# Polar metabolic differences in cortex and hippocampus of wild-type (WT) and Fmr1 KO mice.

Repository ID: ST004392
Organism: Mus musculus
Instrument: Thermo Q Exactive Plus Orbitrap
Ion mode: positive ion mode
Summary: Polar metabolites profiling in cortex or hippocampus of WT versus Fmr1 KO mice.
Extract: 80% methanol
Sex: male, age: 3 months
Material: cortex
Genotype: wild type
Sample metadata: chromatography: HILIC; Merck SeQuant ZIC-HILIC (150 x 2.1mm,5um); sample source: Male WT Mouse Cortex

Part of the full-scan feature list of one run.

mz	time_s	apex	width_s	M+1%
303.174	105	7.0e4	19	-
317.211	106	4.4e5	14	-
454.293	106	1.9e5	26	-
230.248	106	1.4e5	30	-
279.232	106	1.2e5	26	-
555.293	106	1.1e5	22	-
480.309	106	9.5e4	27	-
286.958	106	9.3e4	17	-
923.788	106	9.1e4	27	-
253.216	106	8.4e4	20	-
251.200	106	7.9e4	26	-
163.075	106	7.8e4	23	-
242.248	106	7.8e4	23	-
596.355	106	6.0e4	12	-
438.298	106	5.6e4	14	-
581.309	106	5.1e4	24	-
335.221	108	5.3e5	14	30
115.087	108	1.1e5	20	-
131.064	108	1.1e5	17	-
759.637	108	1.0e5	29	-
924.798	108	9.3e4	29	-
99.092	108	8.5e4	20	-
271.154	108	7.3e4	10	-
140.011	108	6.8e4	14	-
149.133	108	6.1e4	20	-
450.352	108	5.5e4	16	-
300.290	108	5.1e4	16	-
255.159	109	5.1e5	12	14
292.202	109	3.8e5	17	-
113.060	109	2.9e5	19	-
200.201	109	2.8e5	20	-
583.324	109	2.3e5	32	39
195.102	109	2.0e5	19	-
299.200	109	1.7e5	14	-
352.248	109	1.3e5	12	-
244.227	109	1.3e5	22	-
272.222	109	1.3e5	12	-
179.107	109	1.2e5	22	-
233.154	109	1.1e5	14	-
214.216	109	1.0e5	19	-
149.096	109	9.6e4	45	-
923.486	109	9.3e4	20	88
153.091	109	8.8e4	23	-
135.117	109	7.8e4	25	-
309.228	109	7.3e4	10	-
247.133	109	5.7e4	7	-
253.180	109	5.4e4	16	-
112.112	109	5.4e4	12	-
237.148	111	2.6e5	16	-
400.342	111	1.9e5	25	-
272.186	111	1.8e5	10	-
195.138	111	1.8e5	17	-
494.324	111	1.7e5	20	-
254.211	111	1.6e5	12	-
562.302	111	1.3e5	17	-
318.214	111	9.7e4	16	-
105.070	111	9.5e4	29	-
520.314	111	9.1e4	12	-
398.326	111	8.8e4	17	-
330.336	111	8.5e4	19	-
217.107	111	8.2e4	13	-
258.116	111	8.1e4	12	-
83.061	111	7.7e4	14	-
125.096	111	7.6e4	19	-
139.075	111	7.6e4	17	-
81.070	111	7.4e4	64	-
228.196	111	7.0e4	13	-
182.190	111	6.5e4	16	-
568.340	111	6.3e4	14	-
233.117	112	4.3e5	12	18
251.128	112	4.1e5	9	-
544.340	112	1.6e5	27	-
191.143	112	1.1e5	20	-
315.137	112	1.1e5	14	-
342.248	112	9.8e4	10	-
325.222	112	8.3e4	12	-
223.169	112	7.5e4	9	-
212.201	112	7.5e4	13	-
372.259	112	7.2e4	9	-
217.122	112	7.0e4	12	-
386.275	112	6.2e4	9	-
161.132	112	6.1e4	26	-
573.303	112	6.0e4	20	-
99.044	112	5.9e4	13	-
147.117	112	5.1e4	13	-
163.112	114	6.8e5	16	11
204.105	114	4.5e5	9	-
408.162	114	3.2e5	12	-
230.211	114	3.0e5	14	-
372.310	114	2.5e5	16	28
288.253	114	2.3e5	19	-
107.049	114	2.2e5	26	-
370.295	114	2.1e5	16	-
109.101	114	1.9e5	22	-
281.196	114	1.8e5	12	-
301.216	114	1.6e5	22	-
219.138	114	1.3e5	16	-
149.060	114	1.2e5	16	-
107.086	114	1.1e5	30	-
251.185	114	1.1e5	12	-
344.254	114	9.8e4	7	-
205.122	114	9.7e4	20	-
177.127	114	9.7e4	16	-
123.117	114	9.0e4	38	-
240.196	114	9.0e4	7	-
201.127	114	8.1e4	16	-
109.065	114	8.1e4	23	-
165.091	114	7.7e4	22	-
241.180	114	6.8e4	29	-
207.138	114	6.8e4	17	-
720.589	114	6.5e4	32	-
192.138	114	6.5e4	19	-
212.085	114	5.2e4	7	-
123.081	115	4.0e5	17	-
274.274	115	2.7e5	17	-
319.227	115	2.3e5	13	-
449.348	115	2.1e5	22	-
95.086	115	1.9e5	26	-
97.065	115	1.7e5	23	-
468.308	115	1.6e5	19	-
73.077	115	1.6e5	19	-
311.206	115	1.5e5	12	-
637.298	115	1.1e5	12	64
169.086	115	1.0e5	23	-
235.133	115	9.0e4	16	-
137.096	115	8.5e4	25	-
813.688	115	8.2e4	49	-
107.071	115	8.0e4	67	-
251.164	115	7.7e4	20	-
93.070	115	7.0e4	13	-
400.244	115	6.8e4	33	-
83.086	115	6.1e4	17	-
225.148	115	5.8e4	16	-
89.071	115	5.4e4	13	-
159.117	115	4.8e4	9	-
111.092	116	3.3e5	25	-
328.233	116	1.6e5	12	-
237.170	116	1.5e5	10	-
121.101	116	1.5e5	23	-
337.237	116	1.5e5	13	-
205.053	116	1.4e5	10	-
216.196	116	1.3e5	13	-
193.122	116	1.1e5	26	-
343.295	116	1.1e5	10	-
139.112	116	1.0e5	22	-
115.076	116	9.6e4	22	-
141.091	116	8.9e4	32	-
211.133	116	8.3e4	19	-
102.128	116	8.0e4	17	-
600.360	116	7.9e4	9	-
151.112	116	6.0e4	16	-
267.180	118	3.6e5	10	-
146.118	118	3.3e5	9	-
198.185	118	2.7e5	10	-
698.288	118	1.9e5	10	-
111.081	118	1.2e5	25	-
388.254	118	8.5e4	7	-
235.169	118	7.9e4	22	-
342.264	118	7.7e4	9	-
181.122	118	6.8e4	20	-
213.148	118	6.8e4	10	-
209.154	118	6.7e4	25	-
144.138	118	6.1e4	14	-
344.279	119	5.2e5	14	21
279.170	119	4.7e5	9	-
223.154	119	4.2e5	7	-
264.268	119	3.2e5	35	-
684.273	119	3.1e5	12	43
278.038	119	2.2e5	23	-
305.153	119	2.1e5	9	-
132.102	119	1.7e5	14	-
208.170	119	1.6e5	7	-
180.175	119	1.6e5	9	-
297.191	119	1.3e5	7	-
344.228	119	1.3e5	7	-
387.260	119	1.1e5	7	-
314.217	119	1.1e5	9	-
169.134	119	1.0e5	25	-
163.148	119	9.4e4	13	-
124.087	119	7.3e4	20	-
388.306	119	7.2e4	9	-
167.107	119	7.2e4	20	-
225.131	119	6.1e4	12	-
125.071	119	5.1e4	9	-
156.138	121	6.6e5	9	-
245.186	121	4.5e5	7	-
253.164	121	3.6e5	7	-
316.248	121	2.7e5	9	-
526.258	121	2.1e5	7	-
316.223	121	2.0e5	7	-
574.233	121	1.8e5	9	-
431.287	121	1.0e5	6	-
350.207	121	9.7e4	6	-
175.112	121	5.7e4	16	-
386.290	121	5.7e4	7	-
90.055	121	5.5e4	17	-
212.164	122	4.1e5	6	-
283.175	122	2.0e5	7	-
392.184	122	2.0e5	6	-
287.141	122	1.7e5	7	-
300.202	122	1.6e5	6	-
353.232	122	1.5e5	7	-
265.155	122	1.5e5	7	-
150.058	122	1.3e5	7	-
380.256	122	1.1e5	10	-
314.232	122	1.1e5	9	-
654.271	122	9.7e4	6	-
414.333	122	5.4e4	6	-
73.026	124	4.6e5	6	-
316.103	124	4.0e5	9	-
318.181	124	3.8e5	10	20
275.106	124	3.6e5	7	-
288.217	124	3.6e5	7	-
275.142	124	3.5e5	4	-
198.149	124	3.5e5	4	-
209.138	124	3.3e5	7	-
583.198	124	2.9e5	9	-
369.351	124	2.8e5	7	-
256.081	124	2.7e5	9	-
151.039	124	2.5e5	9	-
197.045	124	2.5e5	9	-
381.188	124	2.4e5	13	-
332.163	124	2.2e5	4	-
334.113	124	2.2e5	7	-
576.571	124	2.0e5	7	-
166.086	124	1.9e5	23	-
238.107	124	1.9e5	6	-
373.244	124	1.9e5	7	-
263.142	124	1.7e5	7	-
990.340	124	1.7e5	12	-
812.367	124	1.7e5	9	-
227.128	124	1.7e5	7	-
214.071	124	1.7e5	9	-
126.055	124	1.6e5	9	-
196.060	124	1.6e5	10	-
745.250	124	1.5e5	9	-
729.609	124	1.5e5	6	-
302.207	124	1.3e5	7	-
179.034	124	1.3e5	9	-
179.049	124	1.2e5	6	-
167.034	124	1.2e5	9	-
360.274	124	1.2e5	9	-
232.081	124	1.2e5	7	-
133.086	124	1.1e5	13	-
215.055	124	1.1e5	6	-
328.223	124	1.0e5	7	-
178.050	124	9.8e4	6	-
209.117	124	9.3e4	14	-
150.055	124	8.9e4	36	-
168.066	124	8.5e4	19	-
95.050	124	8.4e4	20	-
182.045	124	8.4e4	6	-
279.102	124	5.6e4	9	-
120.081	125	5.7e5	12	-
462.190	125	2.8e5	6	-
245.138	125	1.9e5	6	-
393.213	125	1.8e5	9	-
354.148	125	1.8e5	6	-
208.097	125	1.6e5	13	-
332.243	125	1.6e5	7	-
213.123	125	1.5e5	12	-
434.195	125	1.5e5	6	-
249.127	125	1.3e5	26	-
228.123	125	1.2e5	13	-
359.229	125	1.1e5	9	-
220.096	125	1.1e5	6	-
172.133	125	1.1e5	38	-
216.069	125	9.5e4	10	-
714.280	125	8.9e4	15	-
238.071	125	7.0e4	6	-
789.363	125	6.1e4	10	-
478.221	127	1.5e5	7	-
647.343	127	1.2e5	9	-
749.993	127	1.1e5	7	-
460.253	127	1.1e5	12	-
318.202	127	8.4e4	12	-
652.214	127	7.8e4	13	-
436.211	127	7.7e4	10	-
851.788	127	7.4e4	42	-
213.112	127	6.6e4	16	-
243.134	127	5.2e4	17	-
411.169	128	2.2e5	15	-
714.375	128	1.2e5	10	-
652.387	128	1.1e5	7	-
142.123	128	6.9e4	58	-
295.165	128	6.5e4	35	-
367.172	129	2.0e5	25	-
681.949	129	1.3e5	16	-
710.875	129	6.8e4	12	-
195.123	131	7.0e5	25	8
219.080	131	3.9e5	35	-
214.099	131	1.1e5	49	-
308.091	132	2.4e5	33	-
231.043	132	1.5e5	29	-
625.080	132	1.3e5	7	-
237.123	132	7.7e4	28	-
174.112	132	6.9e4	42	-
165.112	132	6.5e4	12	-
806.568	132	5.0e4	17	-
217.154	134	1.5e5	32	-
186.113	134	1.3e5	36	-
212.087	134	1.2e5	35	-
850.785	134	1.1e5	55	-
682.086	134	1.1e5	17	-
212.106	134	1.0e5	12	-
126.091	134	8.8e4	61	-
213.094	134	8.7e4	57	-
141.102	134	7.3e4	31	-
222.116	134	5.4e4	36	-
222.079	134	5.2e4	31	-
300.192	134	4.5e4	16	-
118.091	134	4.5e4	17	-
162.058	135	1.6e5	38	-
206.154	135	7.4e4	45	-
84.081	135	6.9e4	42	-
151.075	135	5.8e4	9	-
139.087	135	3.6e4	22	-
105.954	137	3.8e5	7	-
224.914	137	2.1e5	16	-
226.913	137	1.8e5	16	-
652.257	137	9.2e4	9	-
267.134	137	8.7e4	41	-
824.769	137	6.0e4	45	-
146.060	137	4.9e4	15	-
212.084	138	1.1e5	42	-
156.102	138	7.4e4	45	-
149.074	140	1.4e5	26	-
124.087	140	1.2e5	49	-
876.800	140	7.1e4	60	57
852.799	140	6.9e4	36	66
105.074	140	6.5e4	44	-
168.102	140	5.4e4	16	-
729.589	140	5.1e4	26	-
151.087	140	4.6e4	32	-
120.089	143	5.3e4	33	-
145.134	143	5.2e4	32	-
536.165	143	3.8e4	19	-
272.185	143	3.7e4	10	-
264.268	144	6.2e5	6	16
168.069	144	4.0e5	6	-
232.191	144	2.7e5	57	-
558.561	144	1.9e5	6	-
528.514	144	1.5e5	15	-
133.076	144	1.3e5	16	-
124.076	144	7.8e4	48	-
449.348	144	6.6e4	16	-
140.082	144	5.4e4	30	-
103.956	146	4.0e5	6	-
350.171	146	3.6e5	116	-
83.061	146	3.5e5	22	-
298.347	146	1.2e5	49	-
663.453	146	5.1e4	28	-
130.123	146	5.0e4	36	-
880.828	146	4.5e4	26	-
758.568	146	4.1e4	16	-
119.086	147	4.7e5	17	-
278.038	147	1.9e5	13	-
156.042	147	1.8e5	15	-
169.097	147	1.2e5	29	-
213.138	147	1.0e5	19	-
280.036	147	8.9e4	17	-
243.088	147	8.8e4	32	-
138.091	147	8.4e4	25	-
108.081	147	5.4e4	23	-
879.818	147	4.9e4	32	-
206.048	147	4.9e4	29	-
234.185	147	4.4e4	20	-
122.097	147	4.3e4	12	-
95.050	147	3.9e4	23	-
87.100	147	3.8e4	25	-
221.075	147	3.7e4	15	-
123.117	147	3.4e4	9	-
118.123	148	4.7e4	31	-
89.060	150	1.3e5	57	-
170.118	150	8.0e4	57	-
130.050	150	7.6e4	35	-
245.165	150	4.6e4	22	-
123.092	150	4.4e4	23	-
118.091	150	3.8e4	9	-
813.683	150	3.5e4	22	-
138.103	150	3.5e4	10	-
106.065	150	3.4e4	9	-
368.425	150	2.8e4	9	-
284.961	151	8.5e4	39	-
136.076	151	6.9e4	39	-
178.119	151	5.4e4	25	-
146.081	151	5.2e4	35	-
186.185	151	4.0e4	23	-
225.196	151	4.0e4	10	-
878.815	153	9.0e4	42	-
144.138	153	8.0e4	42	-
369.351	153	4.8e4	12	-
76.076	153	4.5e4	26	-
168.123	153	4.0e4	29	-
199.108	153	3.8e4	16	-
271.227	153	3.2e4	15	-
151.096	154	3.7e5	32	-
192.069	154	1.7e5	32	-
215.094	154	6.1e4	38	-
180.067	154	3.8e4	22	-
